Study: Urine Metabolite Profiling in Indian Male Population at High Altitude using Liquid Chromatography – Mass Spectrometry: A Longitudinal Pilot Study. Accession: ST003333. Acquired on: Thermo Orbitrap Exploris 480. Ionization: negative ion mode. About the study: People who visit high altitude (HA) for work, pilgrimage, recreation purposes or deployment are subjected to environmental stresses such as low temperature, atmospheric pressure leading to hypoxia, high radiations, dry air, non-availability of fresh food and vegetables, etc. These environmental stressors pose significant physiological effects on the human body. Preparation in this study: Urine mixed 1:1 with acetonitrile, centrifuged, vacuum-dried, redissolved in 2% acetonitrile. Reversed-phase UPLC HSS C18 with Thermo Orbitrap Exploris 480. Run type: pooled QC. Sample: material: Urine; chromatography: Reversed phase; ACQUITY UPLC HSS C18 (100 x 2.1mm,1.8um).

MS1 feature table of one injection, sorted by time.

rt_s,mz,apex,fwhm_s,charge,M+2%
303,213.0762,7.8e6,9,-,-
303,113.0243,5.0e6,11,-,-
303,287.1491,4.4e6,13,-,-
303,315.1188,3.3e6,4,-,-
303,428.1184,3.2e6,4,-,-
303,193.0348,3.2e6,13,-,-
303,259.9685,3.2e6,4,-,-
303,305.1233,3.2e6,11,-,-
303,197.0814,2.9e6,8,-,-
303,389.1443,2.9e6,16,-,-
303,289.1648,2.8e6,12,-,-
303,227.0012,2.6e6,4,-,-
303,751.2634,2.5e6,8,-,-
303,193.0500,2.5e6,13,-,-
304,189.0763,2.0e7,5,-,-
304,215.0918,1.7e7,7,-,-
304,306.1008,8.7e6,4,-,-
304,222.0765,7.6e6,5,-,-
304,277.0015,4.5e6,9,-,-
304,435.1494,2.5e6,7,-,-
305,289.0379,1.4e7,5,-,-
305,283.9862,6.4e6,12,-,-
305,345.1180,4.4e6,7,-,-
305,303.1189,4.3e6,4,-,-
305,461.1650,3.2e6,14,-,-
305,443.1546,3.2e6,10,-,-
305,339.0710,2.8e6,9,-,-
305,369.1180,2.6e6,15,-,-
306,242.9961,2.0e7,5,-,-
306,231.0325,1.6e7,4,-,-
306,201.0763,8.5e6,8,-,-
306,445.1702,7.8e6,11,-,-
306,267.0979,6.3e6,4,-,-
306,216.9805,5.6e6,6,-,-
306,421.1701,4.8e6,10,-,-
306,250.9681,4.3e6,6,-,-
306,389.1077,4.3e6,7,-,-
306,175.0972,3.6e6,5,-,-
306,216.1234,3.4e6,4,-,-
306,259.0273,2.6e6,4,-,-
307,543.1207,1.3e7,4,-,-
307,228.9806,1.0e7,5,-,-
307,612.1010,9.8e6,4,-,-
307,270.0070,9.7e6,6,-,-
307,172.0974,8.8e6,5,-,-
307,361.1129,8.6e6,5,-,-
307,546.1274,8.6e6,4,-,-
307,326.0872,8.3e6,5,-,-
307,558.1636,7.3e6,4,-,-
307,333.1546,7.1e6,6,-,-
307,211.0606,6.2e6,5,-,-
307,367.0658,5.3e6,4,-,-
307,391.1597,4.0e6,6,-,-
307,183.0293,3.9e6,6,-,-
307,154.0870,3.8e6,3,-,-
307,318.1008,3.4e6,4,-,-
307,131.0711,3.4e6,5,-,-
307,560.1065,3.2e6,7,-,-
307,331.1026,2.8e6,12,-,-
308,321.1182,1.9e7,5,1,-
308,569.1060,1.7e7,4,1,-
308,293.0150,1.6e7,6,-,-
308,445.2065,1.6e7,5,1,-
308,121.0293,1.2e7,7,-,-
308,568.1114,1.1e7,5,-,-
308,211.9934,1.1e7,12,-,-
308,447.1859,1.0e7,11,1,-
308,347.1336,9.3e6,5,-,-
308,181.0501,8.5e6,7,-,-
308,363.1649,7.1e6,8,-,-
308,340.0663,7.1e6,5,-,-
308,588.1378,7.0e6,7,-,-
308,265.9790,6.6e6,6,-,-
308,348.1111,4.5e6,12,-,-
308,417.1753,4.4e6,10,-,-
308,225.1126,4.0e6,4,-,-
308,401.1803,3.6e6,11,-,-
308,570.1264,3.5e6,7,-,-
308,119.0500,3.2e6,4,-,-
308,209.0120,3.0e6,6,-,-
308,604.1687,3.0e6,5,-,-
308,107.0501,2.9e6,5,-,-
308,181.0712,2.6e6,11,-,-
309,211.9952,1.6e7,11,-,-
309,212.0071,1.5e7,13,-,-
309,658.2159,1.4e7,5,1,-
309,407.1480,1.0e7,4,-,-
309,446.9925,8.5e6,5,-,-
309,534.1272,6.9e6,4,-,-
309,214.0084,6.5e6,13,-,-
309,652.1437,6.5e6,5,1,-
309,660.1952,5.1e6,6,-,-
309,560.1427,5.0e6,5,-,-
309,618.1846,4.9e6,6,-,-
309,576.1740,4.4e6,7,-,-
309,470.0682,4.3e6,4,-,-
309,630.1840,4.2e6,5,-,-
309,632.1637,3.6e6,5,-,-
309,531.1098,3.2e6,4,-,-
309,211.9857,2.5e6,6,-,-
